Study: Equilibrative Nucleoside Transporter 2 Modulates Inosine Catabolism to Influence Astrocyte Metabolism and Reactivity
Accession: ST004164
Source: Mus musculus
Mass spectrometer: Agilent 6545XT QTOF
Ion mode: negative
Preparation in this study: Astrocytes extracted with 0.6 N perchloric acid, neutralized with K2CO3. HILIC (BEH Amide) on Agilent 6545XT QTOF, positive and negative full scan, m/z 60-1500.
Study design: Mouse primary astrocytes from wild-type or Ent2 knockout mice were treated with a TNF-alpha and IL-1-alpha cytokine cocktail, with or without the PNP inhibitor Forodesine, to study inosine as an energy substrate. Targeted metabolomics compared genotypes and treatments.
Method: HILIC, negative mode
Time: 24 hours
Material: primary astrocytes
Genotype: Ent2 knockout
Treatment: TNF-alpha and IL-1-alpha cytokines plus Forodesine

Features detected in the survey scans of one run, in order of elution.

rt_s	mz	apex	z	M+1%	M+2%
245	131.0	3.8e2	-	-	-
247	256.1	3.2e2	-	-	-
247	173.0	2.4e2	-	-	-
248	154.9	2.8e2	-	-	-
251	151.0	3.4e2	-	-	-
253	236.9	3.5e2	-	-	-
260	154.1	3.5e2	-	-	-
261	97.0	3.2e2	-	-	-
262	217.0	3.3e2	-	-	-
266	236.9	3.3e2	-	-	-
270	497.0	2.9e2	-	-	-
272	391.0	3.5e2	-	-	-
272	315.1	3.3e2	-	-	-
280	154.1	2.5e2	-	-	-
282	116.1	3.4e2	-	-	-
288	247.1	3.7e2	-	-	-
294	112.9	3.0e2	-	-	-
296	99.0	2.6e2	-	-	-
297	558.1	3.1e2	-	-	-
302	62.0	2.7e2	-	-	-
311	78.0	3.2e2	-	-	-
314	613.1	3.5e2	-	-	-
316	234.0	2.5e2	-	-	-
326	338.9	3.5e2	-	-	-
327	360.9	3.7e2	-	-	-
327	398.9	3.2e2	-	-	-
339	173.0	3.3e2	-	-	-
342	101.0	3.6e2	-	-	-
343	155.0	2.9e2	-	-	-
343	280.0	3.7e2	-	-	-
344	96.0	3.1e2	-	-	-
344	336.0	3.2e2	-	-	-
345	67.0	3.7e2	-	-	-
346	78.0	3.6e2	-	-	-
348	296.0	3.1e2	-	-	-
348	234.9	3.0e2	-	-	-
349	141.0	2.7e2	-	-	-
354	625.9	2.9e2	-	-	-
355	517.0	3.4e2	-	-	-
359	273.0	3.8e2	-	-	-
367	62.0	3.8e2	-	-	-
368	234.0	3.3e2	-	-	-
369	78.0	3.7e2	-	-	-
370	201.0	3.0e2	-	-	-
372	338.0	2.9e2	-	-	-
382	66.0	3.2e2	-	-	-
391	201.0	2.4e2	-	-	-
403	417.1	2.3e2	-	-	-
415	179.0	2.4e2	-	-	-
419	156.9	3.0e2	-	-	-
422	66.0	2.7e2	-	-	-
423	417.1	2.7e2	-	-	-
425	156.9	2.9e2	-	-	-
429	255.2	3.7e2	-	-	-
431	179.0	3.0e2	-	-	-
431	295.0	2.7e2	-	-	-
446	66.0	3.3e2	-	-	-
448	295.0	2.6e2	-	-	-
449	156.9	3.4e2	-	-	-
451	265.1	2.9e2	-	-	-
452	164.0	3.1e2	-	-	-
453	259.6	3.1e2	-	-	-
454	66.0	2.7e2	-	-	-
457	1239.9	3.6e2	-	-	-
457	991.7	3.1e2	-	-	-
458	1239.4	3.2e2	-	-	-
463	417.1	3.4e2	-	-	-
463	66.0	3.3e2	-	-	-
465	80.9	2.8e2	-	-	-
466	199.0	2.8e2	-	-	-
474	259.6	3.8e2	-	-	-
475	156.9	3.4e2	-	-	-
475	80.9	2.6e2	-	-	-
475	255.2	3.2e2	-	-	-
476	66.0	3.6e2	-	-	-
476	189.0	3.3e2	-	-	-
480	272.9	3.1e2	-	-	-
480	80.9	2.8e2	-	-	-
483	483.7	2.7e2	-	-	-
488	265.1	3.7e2	-	-	-
489	292.9	3.0e2	-	-	-
490	477.7	2.7e2	-	-	-
491	255.2	3.5e2	-	-	-
493	292.9	3.1e2	-	-	-
495	272.9	3.5e2	-	-	-
495	66.0	2.9e2	-	-	-
499	80.9	3.2e2	-	-	-
500	120.0	3.4e2	-	-	-
502	179.0	2.8e2	-	-	-
504	265.1	3.8e2	-	-	-
505	483.7	2.9e2	-	-	-
506	344.0	2.6e2	-	-	-
509	303.5	2.7e2	-	-	-
510	483.7	2.9e2	-	-	-
512	255.2	3.2e2	-	-	-
513	120.0	2.8e2	-	-	-
514	336.9	2.7e2	-	-	-
518	80.9	3.1e2	-	-	-
520	66.0	3.1e2	-	-	-
523	179.0	3.6e2	-	-	-
524	97.0	3.1e2	-	-	-
525	336.9	2.5e2	-	-	-
527	80.9	2.6e2	-	-	-
530	265.1	3.6e2	-	-	-
534	252.0	3.2e2	-	-	-
535	80.9	2.7e2	-	-	-
539	483.4	3.4e2	-	-	-
540	66.0	3.0e2	-	-	-
543	179.0	3.2e2	-	-	-
543	233.0	2.8e2	-	-	-
543	66.0	3.6e2	-	-	-
544	80.9	2.7e2	-	-	-
544	255.2	2.6e2	-	-	-
545	463.1	3.4e2	-	-	-
553	303.5	3.1e2	-	-	-
553	167.0	2.9e2	-	-	-
557	347.1	3.4e2	-	-	-
559	120.0	3.3e2	-	-	-
559	255.2	2.9e2	-	-	-
560	344.0	3.4e2	-	-	-
561	303.5	2.6e2	-	-	-
564	120.0	3.1e2	-	-	-
565	179.0	3.2e2	-	-	-
567	416.1	2.6e2	-	-	-
569	167.0	2.9e2	-	-	-
569	478.1	3.4e2	-	-	-
570	208.0	3.1e2	-	-	-
571	301.0	3.2e2	-	-	-
572	416.1	2.6e2	-	-	-
573	347.1	2.9e2	-	-	-
576	272.9	3.4e2	-	-	-
576	80.9	3.2e2	-	-	-
578	120.0	3.6e2	-	-	-
578	260.1	3.1e2	-	-	-
580	83.0	3.6e2	-	-	-
581	484.1	3.4e2	-	-	-
581	347.1	3.3e2	-	-	-
583	80.9	3.0e2	-	-	-
584	301.0	3.0e2	-	-	-
586	416.1	2.9e2	-	-	-
586	120.0	3.5e2	-	-	-
587	272.9	3.7e2	-	-	-
591	469.1	3.2e2	-	-	-
592	344.0	3.4e2	-	-	-
592	396.9	2.5e2	-	-	-
593	255.2	3.2e2	-	-	-
593	66.0	3.2e2	-	-	-
594	489.4	3.6e2	-	-	-
594	416.1	2.9e2	-	-	-
598	295.0	3.4e2	-	-	-
598	272.9	3.1e2	-	-	-
598	301.0	3.3e2	-	-	-
601	617.1	2.6e2	-	-	-
602	469.1	3.4e2	-	-	-
602	468.7	3.5e2	-	-	-
603	83.0	3.2e2	-	-	-
604	120.0	3.5e2	-	-	-
604	233.0	3.3e2	-	-	-
606	97.0	3.3e2	-	-	-
607	489.4	2.7e2	-	-	-
609	66.0	3.4e2	-	-	-
610	347.1	2.8e2	-	-	-
613	396.9	3.5e2	-	-	-
614	80.9	2.9e2	-	-	-
615	301.0	3.2e2	-	-	-
615	167.0	3.1e2	-	-	-
617	469.1	3.4e2	-	-	-
617	233.0	2.9e2	-	-	-
618	463.1	3.7e2	-	-	-
621	489.7	3.0e2	-	-	-
622	260.1	3.2e2	-	-	-
623	295.0	3.0e2	-	-	-
623	489.4	2.9e2	-	-	-
624	301.0	3.3e2	-	-	-
625	255.2	3.5e2	-	-	-
626	467.1	2.5e2	-	-	-
629	416.1	3.4e2	-	-	-
632	97.0	3.2e2	-	-	-
632	295.0	2.8e2	-	-	-
633	167.0	3.4e2	-	-	-
634	489.4	2.8e2	-	-	-
637	347.1	3.1e2	-	-	-
637	295.0	2.8e2	-	-	-
640	260.1	3.2e2	-	-	-
643	489.1	2.3e2	-	-	-
644	120.0	3.7e2	-	-	-
645	295.0	2.6e2	-	-	-
646	516.6	3.4e2	-	-	-
646	617.1	3.0e2	-	-	-
646	80.9	2.9e2	-	-	-
647	281.5	2.6e2	-	-	-
648	255.2	2.6e2	-	-	-
649	477.4	2.8e2	-	-	-
649	608.1	3.0e2	-	-	-
650	468.7	3.6e2	-	-	-
653	301.0	3.3e2	-	-	-
653	489.1	2.3e2	-	-	-
655	416.1	3.5e2	-	-	-
658	83.0	3.6e2	-	-	-
659	484.4	2.8e2	-	-	-
661	469.4	2.8e2	-	-	-
663	467.1	2.9e2	-	-	-
664	489.7	3.5e2	-	-	-
666	434.1	2.5e2	-	-	-
666	489.1	3.0e2	-	-	-
666	372.1	2.8e2	-	-	-
666	617.1	2.5e2	-	-	-
667	233.0	3.8e2	-	-	-
671	255.2	3.7e2	-	-	-
675	179.0	3.6e2	-	-	-
676	163.1	3.5e2	-	-	-
678	97.0	3.7e2	-	-	-
678	617.1	3.8e2	-	-	-
680	272.9	3.5e2	-	-	-
680	434.1	3.3e2	-	-	-
680	85.0	2.8e2	-	-	-
681	255.2	2.9e2	-	-	-
681	247.1	3.0e2	-	-	-
684	360.9	3.6e2	-	-	-
684	490.1	3.1e2	-	-	-
686	544.8	3.1e2	-	-	-
688	395.1	2.5e2	-	-	-
689	247.1	3.7e2	-	-	-
689	471.4	2.7e2	-	-	-
689	233.0	3.5e2	-	-	-
690	337.9	3.3e2	-	-	-
690	156.9	2.9e2	-	-	-
691	434.1	3.7e2	-	-	-
691	617.4	2.6e2	-	-	-
692	623.1	3.7e2	-	-	-
692	251.0	3.6e2	-	-	-
694	467.4	2.9e2	-	-	-
694	508.1	2.7e2	-	-	-
695	80.9	3.0e2	-	-	-
696	360.9	3.1e2	-	-	-
696	490.1	3.1e2	-	-	-
696	517.1	3.8e2	-	-	-
696	391.1	3.1e2	-	-	-
698	525.6	2.9e2	-	-	-
698	622.8	2.9e2	-	-	-
700	434.1	3.6e2	-	-	-
701	544.4	3.5e2	-	-	-
702	79.0	3.6e2	-	-	-
702	434.1	3.4e2	-	-	-
702	373.1	3.1e2	-	-	-
703	73.0	3.1e2	-	-	-
703	62.0	3.0e2	-	-	-
704	163.1	2.7e2	-	-	-
704	425.6	2.5e2	-	-	-
705	419.1	3.1e2	-	-	-
705	717.1	2.9e2	-	-	-
706	451.6	3.5e2	-	-	-
708	456.2	2.8e2	-	-	-
708	617.4	3.5e2	-	-	-
708	544.4	2.9e2	-	-	-
710	80.9	3.1e2	-	-	-
710	251.0	2.6e2	-	-	-
711	281.5	3.2e2	-	-	-
715	466.9	3.7e2	-	-	-
715	717.1	2.7e2	-	-	-
715	281.1	2.5e2	-	-	-
716	451.7	2.6e2	-	-	-
717	508.1	2.5e2	-	-	-
717	617.4	3.6e2	-	-	-
720	469.4	3.7e2	-	-	-
720	517.1	3.1e2	-	-	-
721	462.6	2.7e2	-	-	-
723	78.9	3.3e2	-	-	-
723	347.1	2.8e2	-	-	-
724	516.6	3.7e2	-	-	-
724	73.0	2.6e2	-	-	-
725	467.1	3.1e2	-	-	-
726	484.4	3.3e2	-	-	-
726	489.1	2.9e2	-	-	-
726	608.1	3.1e2	-	-	-
727	508.1	3.1e2	-	-	-
730	165.0	2.9e2	-	-	-
737	478.4	3.3e2	-	-	-
738	73.0	3.5e2	-	-	-
738	508.1	2.8e2	-	-	-
741	617.1	3.2e2	-	-	-
742	608.1	3.0e2	-	-	-
742	516.6	3.4e2	-	-	-
744	99.0	2.9e2	-	-	-
747	516.6	2.6e2	-	-	-
748	73.0	3.6e2	-	-	-
754	416.1	3.1e2	-	-	-
755	463.1	2.9e2	-	-	-
759	259.6	3.6e2	-	-	-
760	283.3	2.5e2	-	-	-
763	78.0	3.5e2	-	-	-
763	516.6	2.7e2	-	-	-
763	231.0	2.6e2	-	-	-
771	69.0	3.2e2	-	-	-
775	78.0	2.9e2	-	-	-
779	131.0	2.3e2	-	-	-
780	416.1	2.6e2	-	-	-
784	483.4	3.6e2	-	-	-
791	69.0	3.2e2	-	-	-
791	136.9	3.1e2	-	-	-
797	231.0	2.7e2	-	-	-
799	69.0	3.4e2	-	-	-
807	231.0	3.3e2	-	-	-
807	131.0	2.9e2	-	-	-
811	69.0	3.7e2	-	-	-
819	69.0	3.2e2	-	-	-
819	157.0	2.4e2	-	-	-
820	131.0	3.3e2	-	-	-
834	231.0	3.7e2	-	-	-
839	131.0	3.4e2	-	-	-
840	157.0	3.6e2	-	-	-
841	121.0	3.0e2	-	-	-
847	231.0	3.3e2	-	-	-
857	83.0	3.4e2	-	-	-
857	131.0	3.2e2	-	-	-
879	231.0	2.7e2	-	-	-
882	131.0	2.8e2	-	-	-
882	197.0	3.4e2	-	-	-
883	87.0	2.8e2	-	-	-
885	113.0	2.7e2	-	-	-
888	69.0	2.6e2	-	-	-
897	69.0	3.7e2	-	-	-
897	121.0	3.0e2	-	-	-
902	113.0	2.7e2	-	-	-
913	113.0	2.6e2	-	-	-
915	283.3	2.5e2	-	-	-
925	69.0	3.7e2	-	-	-
926	131.0	2.7e2	-	-	-
926	157.0	3.7e2	-	-	-
928	73.0	3.3e2	-	-	-
938	69.0	3.1e2	-	-	-
945	157.0	3.4e2	-	-	-
950	117.0	3.0e2	-	-	-
